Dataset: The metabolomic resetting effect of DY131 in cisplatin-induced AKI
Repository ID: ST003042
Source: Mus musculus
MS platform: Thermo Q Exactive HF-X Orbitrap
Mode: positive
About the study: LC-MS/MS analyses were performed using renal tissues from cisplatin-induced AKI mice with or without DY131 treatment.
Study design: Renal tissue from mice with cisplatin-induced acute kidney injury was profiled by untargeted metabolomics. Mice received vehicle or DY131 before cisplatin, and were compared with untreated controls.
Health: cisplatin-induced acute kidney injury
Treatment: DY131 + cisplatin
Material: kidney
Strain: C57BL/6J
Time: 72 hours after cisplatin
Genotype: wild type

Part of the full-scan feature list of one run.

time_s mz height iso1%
449 338.1 3.6e4 -
449 328.2 3.4e4 -
449 326.2 2.0e4 -
449 119.1 2.0e4 -
449 216.1 1.9e4 -
449 197.1 1.6e4 -
449 189.0 1.5e4 -
450 143.1 2.8e5 -
450 370.1 2.1e5 10
450 468.1 1.7e5 -
450 264.0 1.3e5 27
450 412.1 1.2e5 -
450 559.1 6.8e4 -
450 467.0 6.6e4 -
450 485.1 4.4e4 -
450 380.1 4.0e4 -
451 426.0 2.9e5 -
451 255.1 2.4e5 21
451 282.1 2.2e5 -
451 184.1 1.3e5 -
451 269.1 8.5e4 -
451 317.2 5.9e4 -
451 450.1 4.0e4 -
451 221.1 2.8e4 -
451 161.0 2.8e4 -
451 203.1 2.8e4 -
452 346.2 1.3e5 -
452 225.2 1.3e5 -
452 298.1 1.2e5 -
452 358.2 5.2e4 -
452 407.1 3.4e4 -
452 192.1 2.6e4 -
453 137.0 2.7e5 -
453 284.2 6.8e4 -
453 178.0 3.2e4 -
453 176.1 1.7e4 -
454 195.0 2.8e5 -
454 345.0 2.4e5 -
454 288.3 2.1e5 -
454 257.0 1.0e5 -
454 310.1 6.3e4 -
454 260.0 5.2e4 -
454 422.0 4.3e4 -
454 367.0 3.3e4 -
454 96.0 3.9e5 -
454 126.1 2.4e5 -
454 168.1 2.2e5 -
454 630.1 1.5e5 -
454 98.1 1.5e5 -
454 405.0 1.4e5 -
454 263.0 1.4e5 -
454 587.3 1.4e5 -
454 848.1 9.1e4 -
454 587.8 8.9e4 -
454 190.1 8.1e4 -
454 427.0 7.7e4 -
454 625.1 6.9e4 -
454 127.1 6.7e4 -
454 251.0 6.5e4 -
454 306.1 4.2e4 -
454 498.1 3.7e4 -
454 175.1 2.5e4 -
454 211.1 2.2e4 -
454 323.2 1.9e4 -
455 353.1 1.2e5 -
455 307.0 2.9e4 -
455 217.1 2.3e4 -
457 205.1 3.1e5 -
457 361.1 2.2e5 -
457 364.1 1.3e5 -
457 234.1 1.0e5 -
457 542.1 5.4e4 -
457 382.1 5.1e4 -
457 142.1 3.1e4 -
457 395.2 2.8e4 -
457 428.0 2.6e4 -
457 408.2 2.4e4 -
457 151.1 2.3e4 -
457 400.1 2.0e4 -
457 294.2 1.8e4 -
457 279.0 1.6e4 -
458 182.1 1.8e5 -
458 266.0 6.7e4 -
458 196.0 6.0e4 -
458 177.1 2.7e4 -
459 335.1 1.2e5 -
459 219.1 3.6e4 -
459 289.2 3.3e4 -
460 233.1 7.9e4 -
460 253.0 5.4e4 -
460 369.0 5.3e4 -
460 133.1 4.8e4 -
460 207.2 2.0e4 -
460 220.1 1.8e4 -
460 215.1 1.5e4 -
460 839.1 1.2e4 -
461 375.1 1.1e5 -
461 287.1 8.4e4 -
461 200.1 8.2e4 -
461 620.1 6.2e4 -
461 842.1 3.2e4 -
461 243.1 2.8e4 -
461 302.2 2.7e4 -
462 325.0 3.9e5 9
462 319.1 3.2e5 16
462 246.1 3.0e5 -
462 83.1 2.3e5 -
462 191.1 2.2e4 -
463 420.2 1.6e5 -
463 302.1 1.4e5 34
463 341.1 1.4e5 -
463 284.1 1.4e5 -
463 234.1 1.1e5 -
463 268.1 7.6e4 -
463 163.1 4.2e4 -
463 199.0 4.0e4 -
463 308.1 2.7e4 -
463 93.0 1.7e4 -
464 363.1 3.7e5 -
464 265.0 1.6e5 -
464 511.1 1.5e5 -
464 282.1 1.3e5 -
464 423.0 9.3e4 -
464 210.0 6.1e4 -
464 546.2 5.3e4 -
464 568.2 4.9e4 -
464 465.1 4.6e4 -
464 236.1 3.7e4 -
464 217.1 2.2e4 -
465 212.0 3.7e5 7
465 138.1 1.8e5 -
465 486.0 9.0e4 -
465 256.3 5.7e4 -
465 327.1 2.7e4 -
465 308.2 2.2e4 -
465 210.2 1.7e4 -
466 186.1 2.7e5 -
466 144.1 1.3e5 -
466 273.1 8.6e4 -
466 192.0 8.3e4 -
466 300.1 8.1e4 -
466 202.1 7.2e4 -
466 209.2 5.2e4 -
466 227.2 3.2e4 -
467 405.0 3.9e5 -
467 584.1 1.1e5 -
467 422.0 6.5e4 -
467 324.2 3.2e4 -
467 81.0 2.3e4 -
467 280.1 2.2e4 -
467 326.2 1.9e4 -
467 119.1 1.7e4 -
468 697.1 2.0e5 26
468 322.0 1.2e5 -
468 380.1 5.4e4 -
468 719.1 4.1e4 -
468 706.2 2.9e4 -
468 661.1 2.8e4 -
469 586.2 3.3e5 24
469 371.0 2.2e5 -
469 387.0 4.7e4 -
469 146.1 4.4e4 -
469 396.1 2.6e4 -
469 197.2 1.1e4 -
469 447.1 2.4e5 -
469 324.1 2.1e5 -
469 118.1 1.9e5 -
469 334.1 1.1e5 -
469 225.2 9.9e4 -
469 337.1 6.6e4 -
469 228.0 5.6e4 -
469 373.2 4.4e4 -
469 478.1 3.8e4 -
469 296.2 3.5e4 -
469 427.0 3.1e4 -
469 407.2 2.0e4 -
469 81.0 1.8e4 -
469 218.1 1.6e4 -
470 315.1 6.7e4 -
470 428.2 6.1e4 -
470 159.1 3.2e4 -
470 328.2 3.0e4 -
470 589.1 2.9e4 -
470 293.1 2.8e4 -
470 115.1 2.2e4 -
470 107.1 2.0e4 -
470 304.1 1.9e4 -
470 307.0 1.7e4 -
471 313.0 2.2e5 10
471 277.1 1.1e5 -
471 270.1 6.3e4 18
471 291.1 5.1e4 -
471 650.1 3.0e4 -
471 230.1 2.2e4 -
471 207.1 1.6e4 -
472 302.1 2.9e5 -
472 341.0 1.2e5 -
472 256.3 5.4e4 21
472 266.1 5.3e4 -
472 168.1 4.0e4 -
